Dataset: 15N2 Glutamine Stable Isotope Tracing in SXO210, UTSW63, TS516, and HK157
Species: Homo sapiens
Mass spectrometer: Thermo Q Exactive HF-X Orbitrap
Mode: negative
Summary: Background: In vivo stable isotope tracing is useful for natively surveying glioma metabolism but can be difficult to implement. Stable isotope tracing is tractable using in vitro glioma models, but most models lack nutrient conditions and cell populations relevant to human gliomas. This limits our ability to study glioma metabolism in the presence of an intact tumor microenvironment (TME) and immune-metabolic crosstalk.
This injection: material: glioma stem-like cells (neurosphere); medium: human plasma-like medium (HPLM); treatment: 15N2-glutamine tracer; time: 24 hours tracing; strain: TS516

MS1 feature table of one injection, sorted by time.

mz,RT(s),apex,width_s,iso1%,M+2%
318.864,322,7.2e4,70,-,-
135.986,322,3.7e4,57,-,-
302.947,323,1.8e5,51,-,-
202.037,323,1.8e5,63,-,-
400.867,323,7.5e4,47,-,-
408.912,323,4.3e4,27,-,-
368.912,323,3.8e4,51,-,-
304.888,323,3.8e4,54,-,-
384.893,324,1.3e5,50,-,-
368.919,324,1.2e5,54,-,-
168.986,324,9.8e4,16,-,-
384.960,324,9.3e4,8,-,-
196.983,324,8.1e4,66,-,-
482.870,324,5.1e4,12,-,-
276.943,324,4.7e4,37,-,-
392.880,324,4.2e4,26,-,-
204.970,325,2.2e5,78,-,-
125.001,325,6.8e4,15,-,-
334.895,325,6.5e4,37,-,-
385.114,325,6.2e4,12,-,-
424.886,325,4.9e4,43,-,-
440.859,325,4.9e4,29,-,-
125.026,325,4.7e4,12,-,-
157.028,325,3.8e4,11,-,-
101.080,325,3.7e4,11,-,-
302.890,326,1.9e5,54,-,-
169.031,326,1.2e5,15,-,-
229.113,326,9.7e4,16,-,-
163.072,326,6.9e4,8,-,-
168.994,326,5.5e4,6,-,-
181.009,328,2.8e5,66,-,-
116.972,328,2.5e5,76,-,-
236.918,328,1.6e5,139,-,-
286.973,328,1.2e5,50,-,-
270.942,328,8.1e4,61,-,-
223.093,328,4.4e4,8,-,-
140.985,329,1.3e5,15,-,-
466.896,329,5.6e4,34,-,-
374.920,329,5.3e4,12,-,-
352.938,329,4.4e4,47,-,-
168.948,330,1.3e5,34,-,-
141.047,330,1.2e5,12,-,-
132.012,330,1.2e5,7,-,-
147.045,330,1.0e5,5,-,-
214.015,330,4.3e4,8,-,-
216.990,330,3.9e4,7,-,-
178.051,331,1.5e5,8,-,-
222.030,331,1.2e5,9,-,-
286.067,331,4.2e4,8,-,-
384.985,331,4.1e4,6,-,-
246.074,332,6.6e5,9,13,-
249.049,332,3.4e5,9,12,-
230.045,332,1.8e5,99,-,-
147.045,332,1.8e5,5,-,-
262.048,332,1.6e5,9,-,-
204.064,332,1.2e5,9,-,-
351.132,332,1.0e5,8,-,-
265.023,332,6.9e4,9,-,-
368.013,332,6.3e4,8,-,-
224.027,332,4.3e4,9,-,-
72.993,333,6.2e5,16,-,-
101.024,333,2.2e5,96,-,-
160.061,333,5.0e4,7,-,-
185.082,333,3.5e4,56,-,-
173.082,335,4.6e4,19,-,-
384.834,335,3.8e4,8,-,-
454.111,336,8.0e4,9,-,-
164.034,336,3.7e4,12,-,-
101.042,336,3.4e4,6,-,-
110.036,337,6.2e5,8,-,-
370.074,338,5.1e4,10,-,-
385.114,338,5.0e4,32,-,-
267.073,339,6.7e5,8,10,-
168.949,339,1.1e5,16,-,-
228.983,339,8.0e4,9,-,-
349.076,339,7.0e4,10,-,-
188.046,339,4.7e4,9,-,-
334.028,339,4.3e4,8,-,-
352.105,339,4.1e4,46,-,-
212.090,340,5.1e5,9,9,-
215.065,340,1.8e5,9,-,-
140.986,340,1.7e5,16,-,-
228.064,340,1.3e5,8,-,-
170.080,340,9.1e4,6,-,-
288.071,340,8.3e4,7,-,-
168.993,340,6.2e4,26,-,-
176.093,340,6.2e4,7,-,-
364.066,340,6.2e4,9,-,-
119.037,340,5.1e4,16,-,-
384.986,340,4.8e4,33,-,-
156.954,340,4.3e4,47,-,-
252.083,340,4.1e4,8,-,-
348.092,341,1.3e5,9,-,-
215.033,341,8.2e4,77,-,-
283.164,341,4.8e4,7,-,-
322.088,343,8.5e4,7,-,-
142.996,343,4.3e4,46,-,-
386.048,343,3.9e4,13,-,-
292.891,343,3.6e4,10,-,-
300.106,344,2.3e5,7,13,-
240.085,344,8.0e4,7,-,-
146.082,344,6.7e4,8,-,-
338.062,344,5.2e4,6,-,-
398.083,344,3.8e4,5,-,-
243.081,345,7.6e4,7,-,-
316.080,345,5.6e4,6,-,-
450.922,345,5.0e4,39,-,-
303.081,345,4.8e4,7,-,-
229.042,345,4.5e4,14,-,-
280.927,345,3.5e4,39,-,-
318.921,346,1.7e5,41,-,-
119.011,346,5.4e4,25,-,-
203.023,346,5.1e4,19,-,-
157.027,346,4.7e4,8,-,-
508.964,346,3.9e4,12,-,-
88.040,347,1.5e5,17,-,-
181.015,347,1.2e5,22,15,-
168.949,347,8.9e4,18,-,-
115.003,347,7.7e4,14,-,-
130.051,348,3.4e5,7,-,-
166.018,348,1.1e5,7,-,-
224.860,348,6.1e4,26,-,-
215.028,348,4.8e4,5,-,-
145.050,348,4.2e4,58,-,-
119.059,348,4.0e4,21,-,-
228.983,350,5.4e4,30,-,-
101.042,350,3.4e4,19,-,-
162.940,351,6.6e5,5,-,-
126.905,351,3.6e4,8,-,-
101.981,352,1.4e5,23,-,-
146.962,352,6.5e4,11,-,-
249.955,352,5.8e4,15,-,-
289.948,352,3.5e4,11,-,-
159.965,353,9.4e4,19,-,-
331.959,353,7.5e4,12,-,-
403.899,353,4.6e4,11,-,-
239.893,353,4.2e4,14,-,-
141.047,354,1.5e5,9,-,-
265.929,354,1.4e5,11,-,-
148.970,354,8.6e4,8,-,-
305.922,354,6.7e4,14,-,-
281.903,354,6.7e4,11,-,-
366.881,354,4.6e4,11,-,-
268.904,354,4.5e4,5,-,-
223.919,354,4.0e4,11,-,-
143.991,356,5.5e5,14,-,-
347.932,356,1.2e5,12,-,-
321.896,356,7.4e4,13,-,-
181.050,356,6.2e4,11,-,-
147.963,356,6.1e4,8,-,-
164.938,356,5.5e4,11,-,-
384.834,356,5.4e4,14,-,-
209.977,356,5.4e4,7,-,-
350.907,356,4.6e4,11,-,-
184.981,356,4.6e4,11,-,-
219.977,356,4.6e4,9,-,-
445.910,356,4.3e4,14,-,-
284.878,356,4.0e4,7,-,-
183.984,356,3.8e4,12,-,-
337.870,356,3.6e4,14,-,-
527.912,356,3.5e4,11,-,-
363.906,357,9.5e4,12,-,-
157.970,357,6.8e4,13,-,-
363.964,357,3.7e4,12,-,-
103.040,358,3.0e5,8,-,-
156.963,358,6.2e4,11,-,-
485.902,358,3.4e4,14,-,-
141.013,359,1.2e5,47,-,-
256.995,359,3.8e4,32,-,-
156.955,359,3.7e4,11,-,-
429.935,359,3.6e4,16,-,-
203.023,360,5.6e4,11,-,-
580.905,360,3.7e4,19,-,-
187.010,360,3.6e4,30,-,-
400.867,361,5.8e4,32,-,-
466.953,361,4.6e4,13,-,-
166.994,361,3.4e4,33,-,-
346.063,364,5.1e4,7,-,-
105.019,364,3.9e4,23,-,-
302.099,364,3.6e4,6,-,-
442.992,364,3.4e4,44,-,-
150.042,365,4.7e5,5,-,-
157.027,365,4.6e4,47,-,-
390.894,365,4.3e4,39,-,-
323.041,366,9.5e4,13,-,-
225.064,367,2.0e5,11,20,-
243.062,367,1.6e5,9,-,-
301.059,367,1.1e5,8,-,-
116.050,367,8.1e4,11,-,-
232.045,367,6.6e4,8,-,-
248.918,367,4.8e4,8,-,-
288.060,367,4.3e4,13,-,-
113.061,367,3.8e4,19,-,-
150.042,368,4.3e5,6,-,-
285.085,368,2.3e5,11,19,-
241.038,368,1.5e5,9,-,-
208.983,368,1.3e5,7,-,-
224.858,368,1.1e5,18,-,-
275.012,368,1.0e5,8,-,-
160.061,368,1.0e5,10,-,-
